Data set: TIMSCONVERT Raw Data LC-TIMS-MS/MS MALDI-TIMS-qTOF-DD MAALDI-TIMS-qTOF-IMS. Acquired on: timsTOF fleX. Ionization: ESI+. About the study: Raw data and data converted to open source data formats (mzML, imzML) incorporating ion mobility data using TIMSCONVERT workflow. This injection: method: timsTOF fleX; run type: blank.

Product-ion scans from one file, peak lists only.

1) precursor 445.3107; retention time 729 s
103.055: 5%
213.148: 5%
216.100: 3%
315.194: 6%
373.197: 3%
385.164: 4%
400.254: 6%
445.306: 19%
445.312: 31%
445.316: 100%

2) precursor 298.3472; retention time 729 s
186.224: 7%
186.226: 4%
272.295: 5%
298.351: 100%

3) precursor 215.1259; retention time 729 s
154.972: 9%
157.090: 17%
215.125: 14%
215.128: 100%

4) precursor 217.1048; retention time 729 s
217.105: 14%
217.107: 100%
217.109: 29%
217.112: 15%
217.135: 6%
217.137: 5%

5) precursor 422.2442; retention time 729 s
103.055: 5%
109.103: 3%
119.085: 38%
119.087: 57%
119.088: 100%
120.091: 20%
126.970: 3%
155.086: 3%
304.168: 5%
304.174: 7%
304.179: 9%
406.217: 4%
407.221: 3%
422.246: 42%
422.249: 81%

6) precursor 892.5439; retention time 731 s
105.036: 9%
105.043: 11%
105.070: 100%
105.072: 48%
106.074: 9%
109.104: 11%
129.074: 11%
133.087: 44%
133.089: 15%
133.091: 12%
147.082: 18%
177.119: 11%
181.105: 9%
226.133: 12%
267.179: 9%
429.974: 9%
721.490: 9%
722.488: 12%
892.534: 19%
892.544: 24%
892.548: 33%
892.553: 35%

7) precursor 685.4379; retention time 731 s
171.105: 8%
200.236: 14%
269.265: 4%
383.312: 8%
426.331: 8%
456.327: 8%
523.468: 12%
524.470: 6%
666.458: 4%
683.587: 4%
683.591: 9%
685.435: 43%
685.439: 100%
685.443: 29%
685.447: 19%

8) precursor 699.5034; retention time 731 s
97.099: 26%
97.101: 32%
97.104: 26%
125.096: 30%
125.098: 98%
125.100: 58%
125.103: 46%
133.089: 50%
227.132: 28%
227.137: 25%
383.210: 29%
397.216: 42%
397.222: 41%
398.227: 27%
415.235: 100%
417.247: 27%
425.255: 24%
511.397: 25%
511.401: 30%
681.494: 26%
682.501: 32%
697.486: 40%

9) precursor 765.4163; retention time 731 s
580.110: 22%
581.100: 10%
647.350: 9%
648.367: 26%
651.417: 8%
747.088: 3%
752.522: 16%
762.474: 21%
763.333: 8%
765.413: 100%
765.417: 17%
765.422: 18%
765.426: 46%

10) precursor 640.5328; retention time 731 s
97.102: 6%
99.117: 6%
99.120: 6%
111.119: 8%
119.088: 6%
125.135: 6%
133.087: 11%
133.089: 24%
133.091: 8%
169.195: 7%
309.188: 6%
341.338: 7%
341.347: 6%
590.493: 6%
623.506: 14%
623.514: 15%
623.518: 7%
624.516: 20%
624.520: 8%
640.533: 28%
640.537: 44%
640.541: 100%

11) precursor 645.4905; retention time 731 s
121.104: 1%
299.184: 4%
414.299: 2%
455.275: 1%
515.382: 2%
645.486: 26%
645.494: 100%
645.498: 50%

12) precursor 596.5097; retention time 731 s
133.087: 13%
133.089: 8%
133.092: 8%
177.115: 7%
200.241: 13%
265.168: 6%
327.205: 9%
328.206: 7%
579.474: 11%
579.478: 14%
579.482: 21%
579.486: 53%
579.490: 9%
579.493: 8%
580.483: 7%
580.487: 8%
580.491: 9%
580.494: 8%
596.507: 31%
596.511: 49%
596.514: 100%
596.518: 30%

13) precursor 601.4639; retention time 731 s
97.104: 1%
101.061: 2%
109.101: 1%
112.113: 2%
113.073: 2%
117.071: 1%
125.059: 1%
125.098: 1%
201.112: 2%
331.216: 1%
383.324: 1%
441.310: 1%
441.320: 1%
545.286: 1%
545.497: 1%
582.442: 2%
585.347: 1%
601.465: 55%
601.469: 100%

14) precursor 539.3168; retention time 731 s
109.104: 7%
119.080: 8%
119.085: 5%
119.087: 6%
227.201: 8%
421.240: 39%
421.243: 100%
421.246: 73%
422.236: 6%
422.239: 9%
422.243: 28%
422.246: 8%
422.249: 8%
422.252: 19%
422.256: 11%
423.243: 9%
423.247: 7%
423.250: 11%
522.449: 6%
537.312: 6%
537.487: 6%
537.495: 8%

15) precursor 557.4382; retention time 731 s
136.064: 2%
200.238: 2%
201.239: 1%
272.206: 2%
371.167: 2%
383.321: 2%
383.324: 1%
441.296: 1%
441.300: 2%
441.303: 6%
442.303: 1%
442.313: 1%
458.250: 1%
469.396: 2%
521.427: 2%
555.425: 1%
555.429: 1%
555.433: 2%
557.435: 17%
557.438: 75%
557.442: 100%
557.446: 49%

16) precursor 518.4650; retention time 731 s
100.114: 75%
101.118: 43%
102.092: 89%
102.093: 81%
102.095: 67%
102.100: 39%
130.161: 29%
198.146: 19%
335.153: 28%
367.362: 21%
403.241: 21%
404.241: 11%
405.424: 5%
438.168: 22%
459.303: 91%
459.310: 23%
459.313: 26%
460.306: 5%
460.313: 27%
479.187: 44%
518.469: 24%
518.472: 100%

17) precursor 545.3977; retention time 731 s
121.068: 32%
429.256: 12%
449.383: 30%
465.126: 26%
466.412: 38%
469.379: 24%
498.310: 17%
529.367: 23%
529.392: 11%
543.398: 26%
545.401: 51%
545.404: 100%

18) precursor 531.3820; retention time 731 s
105.030: 27%
118.126: 32%
133.085: 54%
147.069: 44%
212.063: 24%
315.180: 48%
321.246: 44%
322.250: 25%
335.257: 28%
373.158: 15%
383.191: 23%
403.229: 38%
403.241: 54%
512.388: 26%
515.350: 22%
515.357: 59%
515.361: 100%
515.365: 14%
516.362: 17%
529.487: 21%
531.383: 83%
531.387: 48%

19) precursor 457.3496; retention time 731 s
367.186: 11%
415.193: 28%
457.347: 72%
457.351: 46%
457.354: 100%

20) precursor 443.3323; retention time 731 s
95.053: 6%
103.986: 5%
116.999: 6%
133.102: 6%
199.075: 6%
243.214: 6%
299.165: 7%
299.168: 11%
300.161: 8%
361.173: 8%
383.148: 6%
399.250: 29%
399.253: 18%
399.256: 22%
399.259: 15%
399.272: 8%
400.245: 6%
400.258: 6%
427.314: 9%
443.330: 19%
443.334: 42%
443.337: 100%

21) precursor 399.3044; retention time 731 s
121.064: 6%
121.066: 18%
125.018: 6%
130.163: 4%
175.016: 5%
178.117: 6%
231.177: 7%
271.151: 3%
271.154: 7%
271.156: 6%
271.159: 4%
331.227: 4%
333.221: 7%
337.312: 7%
341.271: 4%
342.203: 7%
357.148: 8%
358.194: 3%
362.318: 3%
383.278: 7%
399.306: 32%
399.310: 100%

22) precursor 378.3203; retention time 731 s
95.090: 24%
102.092: 29%
105.035: 21%
111.006: 25%
145.124: 54%
145.126: 46%
145.128: 26%
158.979: 17%
173.116: 16%
173.118: 100%
173.121: 29%
198.006: 21%
204.189: 17%
217.184: 8%
234.079: 14%
279.098: 4%
363.291: 12%

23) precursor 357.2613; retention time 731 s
95.085: 6%
115.058: 7%
121.104: 9%
148.990: 3%
162.103: 8%
204.914: 8%
243.140: 8%
287.088: 2%
310.220: 3%
355.287: 6%
357.259: 28%
357.262: 100%
357.265: 88%

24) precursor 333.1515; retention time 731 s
107.968: 11%
118.059: 6%
132.989: 9%
166.986: 8%
218.936: 2%
228.939: 5%
259.120: 5%
272.955: 1%
333.151: 84%
333.154: 100%

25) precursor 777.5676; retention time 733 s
200.236: 16%
342.243: 6%
497.323: 11%
575.358: 14%
663.508: 6%
677.432: 6%
741.466: 10%
743.481: 13%
744.477: 13%
755.803: 2%
775.532: 6%
775.603: 9%
777.571: 100%

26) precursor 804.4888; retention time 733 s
105.070: 14%
105.072: 57%
105.082: 20%
106.075: 27%
106.951: 14%
133.089: 100%
133.091: 24%
141.094: 18%
147.082: 11%
177.106: 13%
183.065: 18%
191.110: 21%
553.386: 11%
765.452: 16%
769.502: 13%
787.478: 10%
804.477: 25%
804.482: 43%
804.486: 14%
804.491: 45%
804.495: 41%
804.500: 36%

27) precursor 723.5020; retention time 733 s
193.129: 29%
471.391: 21%
491.364: 8%
577.449: 15%
628.496: 5%
666.063: 8%
677.469: 11%
681.382: 7%
707.550: 26%
720.917: 20%
721.299: 4%
721.452: 17%
721.481: 62%
721.490: 92%
721.532: 16%
723.499: 100%
723.512: 43%

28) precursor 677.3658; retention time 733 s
105.070: 33%
117.093: 12%
142.062: 19%
149.098: 18%
156.078: 13%
156.088: 32%
177.119: 21%
333.991: 15%
441.114: 12%
509.159: 14%
529.094: 12%
559.044: 14%
559.302: 12%
561.254: 11%
609.339: 12%
628.503: 18%
641.097: 11%
677.358: 57%
677.362: 46%
677.366: 100%
677.371: 45%
677.375: 14%

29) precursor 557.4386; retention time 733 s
95.045: 2%
95.088: 2%
133.098: 1%
287.158: 1%
355.287: 1%
385.180: 3%
425.336: 2%
441.300: 1%
441.303: 1%
441.306: 2%
455.376: 1%
521.463: 2%
523.443: 1%
525.418: 1%
538.448: 1%
557.438: 63%
557.442: 100%
557.446: 47%

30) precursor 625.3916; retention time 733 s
105.070: 55%
105.074: 18%
133.094: 23%
142.066: 3%
196.869: 18%
227.127: 14%
245.140: 19%
413.260: 11%
419.248: 16%
459.110: 18%
545.404: 35%
546.405: 19%
582.194: 18%
594.305: 20%
623.364: 8%
623.372: 19%
623.427: 8%
625.385: 100%
625.389: 16%
625.393: 85%
625.397: 91%

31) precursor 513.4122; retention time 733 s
175.018: 1%
185.119: 1%
323.292: 1%
471.089: 1%
513.411: 24%
513.415: 100%
513.418: 56%

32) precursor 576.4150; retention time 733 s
119.090: 15%
121.066: 22%
149.103: 20%
235.132: 14%
277.214: 27%
277.219: 17%
320.233: 15%
436.351: 15%
518.372: 16%
541.301: 15%
559.380: 28%
559.384: 24%
559.388: 18%
559.395: 38%
559.399: 16%
560.393: 13%
562.292: 18%
574.449: 16%
576.409: 58%
576.412: 33%
576.416: 87%
576.420: 100%

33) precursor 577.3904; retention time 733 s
129.106: 8%
130.029: 3%
149.134: 8%
299.187: 6%
350.141: 5%
389.181: 7%
461.140: 5%
520.093: 8%
575.423: 4%
577.388: 17%
577.392: 87%
577.396: 100%

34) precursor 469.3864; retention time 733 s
109.104: 1%
132.968: 2%
253.217: 2%
385.173: 1%
419.393: 1%
451.399: 1%
467.422: 1%
469.386: 16%
469.389: 100%
469.392: 44%

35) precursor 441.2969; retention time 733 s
100.076: 5%
111.046: 5%
202.186: 3%
382.338: 4%
385.180: 3%
423.331: 2%
441.296: 41%
441.300: 100%
441.303: 80%

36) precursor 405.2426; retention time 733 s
103.058: 9%
119.087: 35%
152.105: 11%
168.093: 8%
170.057: 9%
195.108: 10%
210.088: 10%
390.226: 90%
391.220: 15%
391.226: 15%
391.232: 7%
405.246: 100%

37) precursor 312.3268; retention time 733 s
100.077: 11%
102.093: 5%
114.096: 4%
170.156: 5%
312.331: 100%

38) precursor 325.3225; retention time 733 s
111.116: 59%
125.139: 45%
199.182: 38%
282.278: 41%
282.320: 25%
284.294: 25%
284.297: 11%
284.299: 33%
284.302: 12%
284.745: 6%
325.321: 25%
325.324: 100%
325.326: 98%

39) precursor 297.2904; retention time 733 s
97.104: 49%
186.219: 69%
186.226: 80%
237.226: 54%
254.287: 44%
256.266: 94%
256.274: 100%
257.269: 40%
297.290: 95%

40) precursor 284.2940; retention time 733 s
99.088: 5%
100.077: 3%
101.080: 4%
140.026: 3%
284.294: 78%
284.297: 100%

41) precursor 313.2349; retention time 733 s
199.077: 5%
279.233: 12%
313.236: 100%
313.239: 52%

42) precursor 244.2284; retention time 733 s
158.100: 69%
159.099: 57%
172.120: 52%
198.222: 100%

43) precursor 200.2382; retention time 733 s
116.142: 2%
116.144: 7%
116.146: 6%
200.238: 98%
200.241: 100%

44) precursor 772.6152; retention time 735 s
97.101: 17%
107.071: 16%
111.119: 16%
113.132: 31%
127.112: 13%
133.085: 22%
133.087: 100%
133.089: 60%
177.113: 13%
177.115: 13%
241.229: 13%
373.179: 12%
377.097: 12%
481.351: 14%
483.375: 11%
610.517: 11%
757.594: 12%
772.609: 15%
772.613: 46%
772.617: 70%
772.622: 96%
772.626: 15%

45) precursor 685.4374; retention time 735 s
121.102: 16%
253.217: 19%
297.293: 11%
385.180: 14%
401.343: 13%
537.487: 8%
683.595: 2%
685.431: 18%
685.435: 35%
685.439: 72%
685.443: 35%
685.447: 100%

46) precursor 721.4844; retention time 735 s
97.104: 30%
97.105: 36%
119.045: 26%
121.068: 25%
130.163: 21%
145.128: 35%
173.127: 36%
211.095: 26%
330.213: 24%
498.356: 16%
549.034: 26%
601.302: 21%
642.514: 20%
688.388: 13%
719.492: 19%
719.500: 35%
719.505: 14%
719.564: 16%
721.481: 100%
721.486: 50%
721.490: 41%
721.494: 60%

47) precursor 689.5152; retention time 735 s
95.096: 9%
97.102: 8%
141.128: 5%
143.072: 7%
143.108: 6%
162.141: 8%
179.182: 6%
227.127: 12%
227.130: 6%
397.222: 9%
397.228: 10%
415.235: 9%
428.317: 6%
484.369: 7%
484.411: 8%
573.461: 6%
623.443: 10%
654.458: 8%
672.440: 9%
689.516: 36%
689.520: 100%
689.525: 26%

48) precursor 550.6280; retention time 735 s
550.624: 18%
550.628: 78%
550.631: 100%
550.635: 76%
550.661: 3%

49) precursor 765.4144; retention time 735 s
99.084: 18%
106.072: 15%
111.119: 14%
169.084: 13%
415.377: 13%
429.253: 11%
441.303: 17%
548.335: 10%
573.385: 13%
605.992: 12%
703.500: 11%
719.149: 10%
722.594: 10%
760.463: 21%
760.468: 11%
761.462: 21%
761.479: 11%
763.395: 18%
765.409: 16%
765.413: 30%
765.417: 100%
765.422: 80%

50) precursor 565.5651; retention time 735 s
241.234: 6%
282.283: 19%
327.330: 17%
565.564: 27%
565.568: 68%
565.571: 100%

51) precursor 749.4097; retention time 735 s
115.075: 27%
117.093: 16%
441.290: 25%
515.260: 17%
609.335: 17%
609.339: 14%
646.012: 14%
672.526: 18%
686.921: 14%
737.409: 27%
737.504: 19%
738.379: 21%
744.451: 42%
744.455: 34%
744.464: 18%
745.456: 16%
745.464: 28%
749.400: 18%
749.404: 91%
749.409: 100%
749.413: 22%
749.417: 35%

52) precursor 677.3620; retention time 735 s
95.048: 19%
96.922: 15%
142.064: 16%
171.066: 14%
197.982: 16%
199.091: 16%
227.130: 7%
272.157: 13%
417.092: 13%
447.339: 3%
503.332: 8%
512.134: 7%
564.234: 11%
609.342: 8%
610.341: 12%
621.361: 13%
633.219: 7%
675.336: 7%
677.358: 25%
677.362: 88%
677.366: 69%
677.371: 100%

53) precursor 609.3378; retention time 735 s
105.072: 1%
121.066: 1%
178.001: 2%
367.089: 2%
431.170: 1%
507.289: 1%
609.339: 31%
609.342: 100%
609.346: 94%

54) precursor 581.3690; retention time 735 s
112.054: 10%
121.064: 11%
121.066: 6%
136.077: 7%
151.152: 8%
170.115: 5%
319.267: 9%
381.297: 6%
455.238: 6%
467.392: 6%
477.252: 5%
479.284: 6%
537.447: 7%
545.279: 4%
561.378: 9%
576.416: 8%
579.349: 4%
579.360: 6%
579.406: 4%
581.367: 96%
581.370: 100%
581.374: 41%

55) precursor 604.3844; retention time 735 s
121.066: 15%
122.071: 6%
163.078: 25%
164.079: 17%
177.129: 89%
178.134: 6%
207.103: 63%
208.107: 7%
263.170: 42%
264.166: 8%
314.174: 4%
427.147: 7%
427.173: 4%
475.234: 21%
476.234: 8%
531.292: 10%
531.303: 32%
533.301: 5%
587.364: 10%
588.368: 4%
602.399: 6%
604.383: 100%

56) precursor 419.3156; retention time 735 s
109.101: 11%
113.134: 7%
121.029: 8%
123.117: 9%
128.153: 7%
133.089: 7%
149.020: 20%
149.022: 16%
149.024: 100%
149.026: 14%
149.028: 31%
150.031: 10%
151.096: 7%
151.100: 11%
167.035: 13%
167.039: 6%
293.171: 8%
293.174: 12%
293.179: 17%
403.381: 7%
403.387: 8%
404.381: 6%

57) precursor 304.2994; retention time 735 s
212.238: 7%
212.240: 15%
212.242: 8%
213.243: 2%
304.301: 100%
304.303: 44%

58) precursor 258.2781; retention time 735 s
241.278: 14%
258.281: 100%

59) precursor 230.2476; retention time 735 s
212.236: 17%
230.248: 26%
230.251: 100%

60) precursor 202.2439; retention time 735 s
100.115: 17%
116.146: 71%
117.149: 100%
202.243: 99%

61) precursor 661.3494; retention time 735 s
99.082: 81%
106.075: 53%
370.908: 100%
429.197: 72%
456.250: 19%
483.104: 62%
543.071: 22%
579.269: 26%
635.444: 29%
656.383: 52%
658.389: 11%
659.302: 39%
661.340: 61%
661.348: 74%
661.356: 52%

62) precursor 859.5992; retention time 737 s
109.108: 19%
111.119: 16%
116.105: 18%
117.094: 24%
127.151: 15%
133.089: 41%
133.091: 19%
172.109: 16%
200.236: 44%
200.238: 14%
200.241: 55%
200.243: 18%
401.197: 15%
441.290: 18%
441.293: 18%
441.296: 57%
441.303: 100%
441.306: 24%
442.299: 23%
442.306: 18%
442.313: 16%
470.382: 17%

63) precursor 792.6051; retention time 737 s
130.157: 41%
130.159: 21%
130.161: 100%
130.163: 36%
131.163: 8%
131.167: 19%
131.169: 14%
354.314: 11%
377.308: 6%
450.291: 4%
790.634: 4%
792.604: 5%
792.608: 12%
